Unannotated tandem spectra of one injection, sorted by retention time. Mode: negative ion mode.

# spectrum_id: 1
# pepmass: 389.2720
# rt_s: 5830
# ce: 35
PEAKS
371.3215 , 1000
372.3999 , 114
373.4254 , 95

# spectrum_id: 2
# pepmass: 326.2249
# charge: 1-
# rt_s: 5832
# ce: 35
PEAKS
106.9788 , 20
135.0155 , 1000
174.1333 , 150
175.0470 , 94
183.0825 , 27
189.1080 , 250
190.1042 , 20
202.2042 , 61
239.1270 , 31
242.2643 , 295
257.2848 , 177
258.2433 , 93
269.3306 , 56
280.2792 , 38
283.3024 , 55
307.2794 , 73
308.3148 , 127

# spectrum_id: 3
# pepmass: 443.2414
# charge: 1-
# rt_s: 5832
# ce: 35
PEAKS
239.0124 , 256
269.2546 , 124
292.8248 , 359
297.2878 , 135
313.2054 , 127
315.3401 , 166
323.9758 , 166
335.3040 , 213
353.3331 , 216
355.2824 , 143
369.3643 , 265
387.3028 , 1000
389.2924 , 591
397.3441 , 142
399.4037 , 836
407.2649 , 319
422.8156 , 126
425.1334 , 884

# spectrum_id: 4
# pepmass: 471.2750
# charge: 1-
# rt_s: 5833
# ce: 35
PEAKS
159.9825 , 71
175.0415 , 218
176.0054 , 49
295.3444 , 27
371.4476 , 198
372.3341 , 77
428.4025 , 37
439.3580 , 1000
440.3193 , 533
453.5121 , 44
454.4602 , 43
457.2926 , 48

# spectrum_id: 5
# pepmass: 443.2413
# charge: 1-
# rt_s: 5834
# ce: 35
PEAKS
167.1991 , 75
221.1800 , 89
257.1161 , 66
294.8209 , 57
305.2506 , 58
335.3842 , 162
351.3960 , 78
355.4188 , 125
357.7256 , 69
371.4049 , 72
374.4562 , 164
383.2861 , 64
387.4420 , 1000
389.2928 , 119
397.2904 , 72
399.4744 , 154
423.8950 , 116
425.0088 , 462

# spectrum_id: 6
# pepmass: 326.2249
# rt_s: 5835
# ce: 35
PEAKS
107.1146 , 63
112.9547 , 34
135.0097 , 1000
172.9387 , 34
174.1501 , 490
175.1389 , 164
182.8165 , 96
183.9786 , 83
189.2376 , 260
239.2054 , 76
242.2451 , 347
257.2159 , 540
258.1771 , 143
281.2604 , 110
282.1301 , 147
298.1437 , 146
307.3289 , 57
308.1656 , 107

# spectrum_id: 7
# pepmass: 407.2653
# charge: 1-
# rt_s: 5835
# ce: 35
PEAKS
343.4110 , 25
389.3577 , 1000

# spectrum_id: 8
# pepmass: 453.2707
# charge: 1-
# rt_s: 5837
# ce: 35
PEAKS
407.3526 , 1000
435.0402 , 48

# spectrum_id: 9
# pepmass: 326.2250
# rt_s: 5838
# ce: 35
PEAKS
131.1522 , 32
134.9621 , 1000
174.0055 , 272
175.0942 , 63
184.1125 , 20
184.8628 , 34
189.1692 , 143
199.1333 , 31
212.9844 , 78
242.0669 , 187
258.1404 , 30
282.1803 , 22
283.1035 , 38
293.9255 , 55
298.3331 , 37
307.2795 , 114
308.3373 , 147
311.2790 , 104

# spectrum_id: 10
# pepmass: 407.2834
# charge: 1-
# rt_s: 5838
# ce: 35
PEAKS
343.3406 , 25
389.3843 , 1000

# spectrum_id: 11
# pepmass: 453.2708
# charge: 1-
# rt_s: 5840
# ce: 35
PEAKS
407.3270 , 1000
435.0981 , 43

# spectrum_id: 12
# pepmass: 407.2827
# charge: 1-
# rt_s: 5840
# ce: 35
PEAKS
343.4263 , 41
389.3589 , 1000

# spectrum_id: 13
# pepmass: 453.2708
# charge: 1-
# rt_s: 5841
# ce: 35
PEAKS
408.2975 , 1000
435.4537 , 27
436.1618 , 44

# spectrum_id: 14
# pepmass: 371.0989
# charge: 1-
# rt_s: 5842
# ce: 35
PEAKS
112.8957 , 1000
209.0839 , 21
327.1673 , 68
352.6651 , 35
353.2951 , 173
355.3444 , 31

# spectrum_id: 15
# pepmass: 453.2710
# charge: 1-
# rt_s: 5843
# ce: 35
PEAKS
407.3606 , 1000
435.0994 , 45

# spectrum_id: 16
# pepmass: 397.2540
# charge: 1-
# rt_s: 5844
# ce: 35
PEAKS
213.2135 , 105
214.9428 , 51
237.1733 , 47
242.2199 , 86
269.0676 , 88
281.3415 , 62
294.0646 , 45
317.0993 , 42
325.3659 , 725
343.3427 , 1000
345.7003 , 49
353.2856 , 520
362.0346 , 99
365.0531 , 58
376.6999 , 82
377.4626 , 230
379.2336 , 432
379.9747 , 164

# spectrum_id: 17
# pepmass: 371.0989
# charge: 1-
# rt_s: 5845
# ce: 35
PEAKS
152.9915 , 56
187.2357 , 45
189.0802 , 59
207.0937 , 86
209.1021 , 176
216.7841 , 122
228.0794 , 70
273.1149 , 32
275.1348 , 51
299.0051 , 40
309.3716 , 89
325.2133 , 33
327.2284 , 389
335.0500 , 33
343.1652 , 33
353.2425 , 1000
355.1777 , 205
366.9499 , 39

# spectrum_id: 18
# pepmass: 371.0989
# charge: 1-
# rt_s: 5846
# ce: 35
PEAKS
112.8918 , 1000
113.9368 , 57
119.0590 , 44
137.9422 , 45
173.0178 , 42
183.1195 , 31
207.1284 , 47
220.2346 , 27
222.9301 , 57
296.3213 , 91
325.8695 , 147
327.3291 , 125
328.2868 , 98
343.2349 , 74
353.2549 , 580
354.1819 , 344
355.3923 , 145
356.3035 , 32

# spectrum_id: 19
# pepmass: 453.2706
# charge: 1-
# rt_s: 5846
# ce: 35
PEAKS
407.6700 , 128
408.3565 , 1000
436.1010 , 70

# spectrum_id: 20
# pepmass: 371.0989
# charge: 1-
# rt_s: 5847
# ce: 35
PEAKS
112.8416 , 1000
209.1540 , 24
217.0388 , 38
327.2703 , 96
353.2093 , 161
355.3419 , 44

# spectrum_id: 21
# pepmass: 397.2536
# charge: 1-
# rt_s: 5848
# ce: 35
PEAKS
127.0129 , 65
177.1654 , 39
194.9371 , 99
201.8289 , 39
205.1518 , 42
209.2427 , 80
244.8440 , 48
307.1840 , 87
323.3587 , 144
336.8785 , 77
343.3484 , 1000
351.1441 , 107
353.0300 , 454
353.9412 , 361
357.0551 , 104
363.9779 , 57
379.2140 , 791
380.1134 , 269

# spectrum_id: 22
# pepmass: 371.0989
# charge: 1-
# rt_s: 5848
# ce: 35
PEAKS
112.9049 , 1000
113.9572 , 57
163.0423 , 46
186.1118 , 29
191.8936 , 33
207.1883 , 28
210.0680 , 27
246.9724 , 31
300.0579 , 39
308.3824 , 41
315.2826 , 44
320.3620 , 25
326.2224 , 25
327.1938 , 107
328.2717 , 38
337.1182 , 25
354.3741 , 142
355.3178 , 78

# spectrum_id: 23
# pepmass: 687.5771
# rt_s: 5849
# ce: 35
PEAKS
279.0685 , 25
295.1696 , 34
344.9513 , 25
416.3131 , 59
466.3513 , 35
489.3748 , 68
573.8792 , 74
602.5114 , 53
625.6447 , 27
626.4985 , 44
627.3366 , 22
641.6690 , 1000
642.5235 , 24
643.4828 , 40
660.4221 , 27
669.5580 , 26
670.5395 , 63
671.1786 , 88

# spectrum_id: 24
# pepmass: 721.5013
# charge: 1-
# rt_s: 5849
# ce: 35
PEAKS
255.2525 , 1000
313.3135 , 28
391.2397 , 120
409.4311 , 77
465.3769 , 101
470.8034 , 50
483.2263 , 110
484.5026 , 30
509.5485 , 30
565.4138 , 32
585.6490 , 27
596.0192 , 41
633.7575 , 30
664.7101 , 60
677.1282 , 73
677.7852 , 42
683.5920 , 31
702.9893 , 204

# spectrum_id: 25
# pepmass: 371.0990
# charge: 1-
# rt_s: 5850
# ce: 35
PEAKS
112.8974 , 1000
113.9417 , 68
199.0806 , 34
207.0811 , 32
217.0230 , 31
285.1720 , 53
313.2249 , 27
327.1906 , 161
328.2990 , 31
335.9980 , 51
336.9104 , 54
339.3820 , 30
343.3944 , 43
353.2940 , 377
354.2488 , 449
355.2516 , 94
356.3146 , 85
357.0905 , 40

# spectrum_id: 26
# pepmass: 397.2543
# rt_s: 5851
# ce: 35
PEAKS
187.0705 , 96
195.0722 , 70
251.0812 , 83
293.3017 , 46
310.0438 , 54
319.0754 , 65
325.3266 , 435
329.0658 , 75
335.3049 , 126
343.3583 , 1000
352.9947 , 81
353.7889 , 29
359.0499 , 148
360.0902 , 73
369.3218 , 63
370.2657 , 45
379.2188 , 932
382.2164 , 50

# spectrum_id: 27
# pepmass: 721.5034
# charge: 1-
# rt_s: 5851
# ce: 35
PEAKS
255.2940 , 1000
391.2723 , 188
398.2463 , 54
450.1172 , 42
465.4702 , 75
483.5045 , 191
484.5073 , 73
517.2874 , 33
601.6647 , 37
609.1028 , 33
647.5515 , 45
649.5714 , 36
659.4434 , 48
680.7105 , 50
685.1190 , 34
699.3113 , 35
702.6945 , 131
706.1944 , 77

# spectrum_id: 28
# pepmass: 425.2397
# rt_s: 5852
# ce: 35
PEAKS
237.0090 , 175
241.1866 , 135
245.2379 , 501
307.1284 , 198
331.1633 , 132
335.4016 , 293
341.4061 , 318
347.9407 , 260
349.2458 , 169
353.3838 , 673
371.3600 , 168
379.2984 , 576
380.7469 , 885
381.4624 , 454
383.3814 , 141
405.0103 , 344
407.4514 , 1000
411.4095 , 159

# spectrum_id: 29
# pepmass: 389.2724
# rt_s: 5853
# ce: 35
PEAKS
371.3394 , 1000
372.3271 , 95
373.3338 , 112

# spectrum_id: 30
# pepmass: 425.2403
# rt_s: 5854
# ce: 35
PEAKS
245.1423 , 311
254.2038 , 252
269.0933 , 168
277.2172 , 342
327.3610 , 386
337.3066 , 335
351.3854 , 230
353.3430 , 560
363.4169 , 816
371.1640 , 144
373.3279 , 130
378.2095 , 137
379.3071 , 900
381.3293 , 696
383.0793 , 326
405.1775 , 179
407.4216 , 1000
408.1965 , 150

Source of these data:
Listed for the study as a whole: Petroselinum crispum, blank sample
MS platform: LTQ-FT (Thermo Fisher Scientific)
Run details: cultivar: Paramount; organism: Petroselinum crispum; tissue: root
Study: LC-MS analysis of parsley
Accession: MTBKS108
